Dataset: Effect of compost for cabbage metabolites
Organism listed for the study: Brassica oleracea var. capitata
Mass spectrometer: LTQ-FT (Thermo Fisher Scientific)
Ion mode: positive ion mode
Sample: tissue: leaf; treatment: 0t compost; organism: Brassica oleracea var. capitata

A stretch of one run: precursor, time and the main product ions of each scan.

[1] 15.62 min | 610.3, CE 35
{"m_z": [578.3, 577.3, 449.3, 448.2, 436.2, 398.3, 397.3, 368.2, 365.2, 236.2, 195.1],
 "y": [9, 22, 26, 100, 13, 25, 97, 11, 12, 7, 15]}

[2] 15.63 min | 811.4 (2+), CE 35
{"m_z": [1222.6, 1221.6, 1166.7, 1165.6, 1164.5, 1066.4, 1065.5, 801.7, 793.6, 789.1, 788.2, 737.0, 736.3, 727.8, 722.7, 681.0, 680.1, 666.5, 665.8],
 "y": [8, 8, 4, 19, 20, 6, 7, 6, 9, 7, 26, 100, 66, 6, 17, 13, 68, 14, 12]}

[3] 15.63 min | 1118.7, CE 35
{"m_z": [1008.0, 986.5, 985.6, 971.8, 906.5, 854.6, 758.3, 722.4, 667.1, 666.3, 626.2],
 "y": [48, 100, 39, 77, 76, 62, 24, 13, 27, 35, 34]}

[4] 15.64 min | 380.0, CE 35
{"m_z": [311.9],
 "y": [100]}

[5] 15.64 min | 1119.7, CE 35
{"m_z": [891.2, 775.5, 627.5],
 "y": [73, 100, 36]}

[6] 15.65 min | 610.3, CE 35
{"m_z": [578.3, 577.3, 449.2, 448.2, 437.3, 436.2, 398.3, 397.3, 369.2, 368.2, 366.3, 365.2, 236.2, 195.1],
 "y": [10, 21, 31, 100, 5, 15, 30, 98, 4, 12, 5, 11, 7, 15]}

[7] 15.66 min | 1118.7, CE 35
{"m_z": [986.1, 854.3, 668.1, 663.5],
 "y": [28, 100, 39, 47]}

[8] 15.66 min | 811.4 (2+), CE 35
{"m_z": [1222.6, 1221.5, 1166.7, 1165.6, 1164.5, 1066.6, 1065.5, 994.5, 801.6, 793.3, 789.6, 788.9, 788.2, 737.9, 737.0, 736.3, 728.3, 722.7, 680.5, 679.8, 666.1],
 "y": [5, 7, 5, 20, 18, 7, 8, 6, 4, 14, 4, 8, 18, 5, 100, 42, 5, 15, 48, 26, 14]}

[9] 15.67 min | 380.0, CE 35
{"m_z": [311.9],
 "y": [100]}

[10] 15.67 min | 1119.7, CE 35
{"m_z": [987.4, 748.2, 711.6, 495.5],
 "y": [58, 35, 100, 55]}

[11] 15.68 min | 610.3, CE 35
{"m_z": [578.3, 577.2, 449.3, 448.2, 436.2, 398.4, 397.3, 368.2, 365.2, 236.2, 195.1],
 "y": [9, 22, 26, 98, 14, 26, 100, 9, 11, 7, 14]}

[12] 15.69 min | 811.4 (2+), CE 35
{"m_z": [1222.6, 1221.5, 1166.6, 1165.6, 1164.6, 1066.4, 1065.5, 801.7, 794.1, 793.2, 788.6, 787.9, 737.5, 736.6, 727.7, 722.7, 681.0, 680.1, 666.5, 665.8],
 "y": [6, 5, 4, 11, 15, 4, 6, 6, 4, 6, 15, 6, 17, 100, 4, 16, 10, 49, 10, 5]}

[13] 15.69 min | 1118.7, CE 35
{"m_z": [1003.2, 931.5, 765.1, 668.1],
 "y": [100, 17, 17, 11]}

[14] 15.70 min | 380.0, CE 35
{"m_z": [312.0],
 "y": [100]}

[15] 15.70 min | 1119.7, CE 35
{"m_z": [987.3, 891.6, 855.3, 819.2, 811.0, 692.5, 510.3],
 "y": [23, 35, 100, 38, 46, 15, 29]}

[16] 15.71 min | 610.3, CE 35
{"m_z": [578.3, 577.3, 449.3, 448.3, 436.2, 398.2, 397.3, 368.2, 366.2, 365.3, 236.1, 195.1],
 "y": [11, 22, 24, 99, 14, 29, 100, 12, 5, 12, 8, 16]}

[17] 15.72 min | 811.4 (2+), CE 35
{"m_z": [1222.6, 1221.6, 1166.7, 1165.6, 1164.5, 1065.5, 801.8, 793.7, 789.0, 788.1, 737.5, 736.6, 723.5, 722.7, 681.0, 680.2, 666.2],
 "y": [6, 5, 5, 14, 12, 5, 4, 8, 6, 19, 25, 100, 4, 12, 11, 45, 10]}

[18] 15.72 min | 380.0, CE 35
{"m_z": [311.9],
 "y": [100]}

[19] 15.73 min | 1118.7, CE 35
{"m_z": [986.2, 891.1, 794.1, 789.2, 712.4, 642.5, 626.4, 605.9],
 "y": [44, 63, 26, 77, 79, 100, 72, 92]}

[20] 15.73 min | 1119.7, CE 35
{"m_z": [1079.0, 1052.8, 1024.2, 888.8, 564.4, 510.1],
 "y": [35, 100, 10, 28, 7, 23]}

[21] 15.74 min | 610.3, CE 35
{"m_z": [592.3, 578.4, 577.3, 449.2, 448.3, 437.3, 436.1, 398.3, 397.2, 368.2, 366.3, 365.3, 236.2, 195.1],
 "y": [5, 14, 20, 30, 100, 4, 13, 32, 100, 11, 6, 12, 8, 16]}

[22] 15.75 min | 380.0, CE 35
{"m_z": [311.9],
 "y": [100]}

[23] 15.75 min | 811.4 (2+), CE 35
{"m_z": [1222.6, 1165.5, 1164.5, 1066.5, 1065.5, 801.7, 794.0, 793.2, 789.0, 788.1, 737.5, 736.6, 722.7, 680.5, 679.8, 666.1],
 "y": [6, 14, 14, 6, 5, 5, 6, 8, 8, 19, 21, 100, 9, 33, 24, 13]}

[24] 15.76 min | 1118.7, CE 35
{"m_z": [1068.6, 892.7, 720.2, 685.3, 414.5],
 "y": [20, 43, 100, 26, 38]}

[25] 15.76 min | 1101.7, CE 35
{"m_z": [1083.6, 1043.5, 988.4, 892.4, 891.5, 745.2, 665.3, 647.2, 607.3, 486.2, 485.3, 339.1],
 "y": [29, 17, 5, 5, 6, 5, 100, 23, 8, 7, 16, 5]}

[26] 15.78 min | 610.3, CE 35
{"m_z": [578.4, 577.2, 449.2, 448.2, 436.1, 398.2, 397.3, 368.2, 366.3, 365.2, 236.3, 195.1],
 "y": [9, 22, 25, 98, 14, 30, 100, 11, 5, 11, 7, 14]}

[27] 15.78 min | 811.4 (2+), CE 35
{"m_z": [1222.6, 1221.6, 1166.6, 1165.5, 1164.5, 1066.4, 1065.5, 994.3, 802.2, 793.6, 789.0, 788.2, 737.4, 736.6, 722.6, 681.0, 680.1, 666.6, 665.8],
 "y": [5, 6, 4, 10, 17, 4, 7, 5, 4, 10, 5, 21, 23, 100, 11, 11, 50, 8, 6]}

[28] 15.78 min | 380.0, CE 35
{"m_z": [311.9],
 "y": [100]}

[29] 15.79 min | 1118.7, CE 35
{"m_z": [1064.0, 1028.9, 989.7, 908.5, 760.3, 668.2, 667.5, 437.4],
 "y": [14, 41, 57, 75, 54, 100, 36, 37]}

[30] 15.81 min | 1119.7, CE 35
{"m_z": [1090.7, 1000.0, 987.5, 896.9, 779.5],
 "y": [20, 46, 100, 13, 25]}

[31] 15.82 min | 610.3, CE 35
{"m_z": [592.2, 578.3, 577.3, 449.3, 448.2, 436.1, 398.3, 397.2, 368.2, 366.3, 365.3, 236.1, 195.1],
 "y": [4, 11, 18, 28, 100, 11, 31, 92, 12, 5, 11, 8, 13]}

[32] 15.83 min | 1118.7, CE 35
{"m_z": [520.5],
 "y": [100]}

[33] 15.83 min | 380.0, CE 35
{"m_z": [311.9],
 "y": [100]}

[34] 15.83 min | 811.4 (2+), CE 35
{"m_z": [1222.6, 1221.6, 1165.6, 1164.6, 1066.5, 1065.5, 793.3, 788.5, 787.8, 737.4, 736.7, 722.7, 681.1, 680.4, 679.7, 666.2],
 "y": [7, 5, 13, 12, 5, 6, 7, 17, 6, 23, 100, 11, 10, 31, 18, 11]}

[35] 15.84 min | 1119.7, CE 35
{"m_z": [1094.3, 1076.1, 911.2, 818.1, 782.4, 741.4, 541.3],
 "y": [100, 48, 18, 69, 23, 53, 45]}

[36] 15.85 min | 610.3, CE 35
{"m_z": [578.3, 577.3, 449.2, 448.2, 436.2, 398.2, 397.2, 368.2, 366.2, 365.3, 236.2, 195.1],
 "y": [9, 22, 26, 100, 15, 25, 88, 10, 4, 11, 7, 16]}

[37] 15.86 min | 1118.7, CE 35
{"m_z": [986.3, 897.0, 774.2, 608.7, 510.0],
 "y": [100, 24, 30, 45, 61]}

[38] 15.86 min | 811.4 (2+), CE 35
{"m_z": [1222.5, 1221.6, 1166.6, 1165.6, 1164.5, 1066.5, 1065.5, 794.1, 793.2, 789.2, 788.3, 737.5, 736.7, 723.5, 722.7, 681.0, 680.1, 666.2],
 "y": [6, 5, 4, 16, 14, 7, 6, 9, 6, 7, 16, 30, 100, 4, 10, 14, 49, 11]}

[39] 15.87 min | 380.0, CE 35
{"m_z": [312.0],
 "y": [100]}

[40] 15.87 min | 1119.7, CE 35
{"m_z": [1061.2, 932.7],
 "y": [88, 100]}

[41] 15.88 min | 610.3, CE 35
{"m_z": [592.0, 578.3, 577.3, 449.3, 448.2, 437.2, 436.1, 398.2, 397.2, 369.2, 368.2, 366.3, 365.3, 236.2, 195.2],
 "y": [6, 14, 20, 46, 100, 5, 15, 45, 95, 6, 10, 7, 10, 9, 16]}

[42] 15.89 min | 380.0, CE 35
{"m_z": [312.0],
 "y": [100]}

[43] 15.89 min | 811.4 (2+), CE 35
{"m_z": [1222.6, 1221.6, 1166.6, 1165.6, 1164.6, 1066.4, 1065.4, 994.4, 802.0, 793.9, 793.2, 789.1, 788.2, 737.5, 736.7, 727.9, 722.6, 681.1, 680.1, 666.2],
 "y": [7, 6, 4, 16, 20, 7, 8, 4, 4, 5, 4, 5, 19, 22, 100, 6, 10, 12, 55, 12]}

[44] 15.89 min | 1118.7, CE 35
{"m_z": [1059.3, 667.1, 602.4, 528.5],
 "y": [86, 75, 89, 100]}

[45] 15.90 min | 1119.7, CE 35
{"m_z": [1061.5, 796.3],
 "y": [100, 14]}

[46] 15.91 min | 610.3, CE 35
{"m_z": [578.3, 577.3, 449.3, 448.2, 436.1, 398.2, 397.2, 368.2, 366.2, 365.3, 236.2, 195.1],
 "y": [10, 23, 25, 98, 15, 26, 100, 11, 5, 11, 6, 14]}

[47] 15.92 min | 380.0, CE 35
{"m_z": [311.9],
 "y": [100]}

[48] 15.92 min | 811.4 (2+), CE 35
{"m_z": [1222.6, 1221.6, 1165.6, 1164.6, 1065.5, 794.3, 793.3, 788.1, 737.5, 736.7, 727.7, 722.7, 680.9, 680.1, 666.2],
 "y": [5, 6, 10, 11, 6, 4, 7, 18, 16, 100, 4, 13, 7, 48, 11]}

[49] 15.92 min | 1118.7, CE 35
{"m_z": [985.2, 798.7, 667.4, 648.7, 537.2, 494.5],
 "y": [95, 25, 77, 100, 22, 61]}

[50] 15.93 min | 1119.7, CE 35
{"m_z": [1091.7, 1089.0, 1005.7, 981.2, 977.1, 957.3, 887.1, 878.0, 682.4, 487.8],
 "y": [42, 100, 18, 68, 15, 33, 56, 40, 36, 17]}

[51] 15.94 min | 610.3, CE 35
{"m_z": [578.3, 577.3, 449.3, 448.2, 436.1, 398.3, 397.2, 368.2, 366.2, 365.2, 236.2, 195.2],
 "y": [8, 23, 23, 100, 14, 28, 99, 10, 5, 11, 7, 15]}
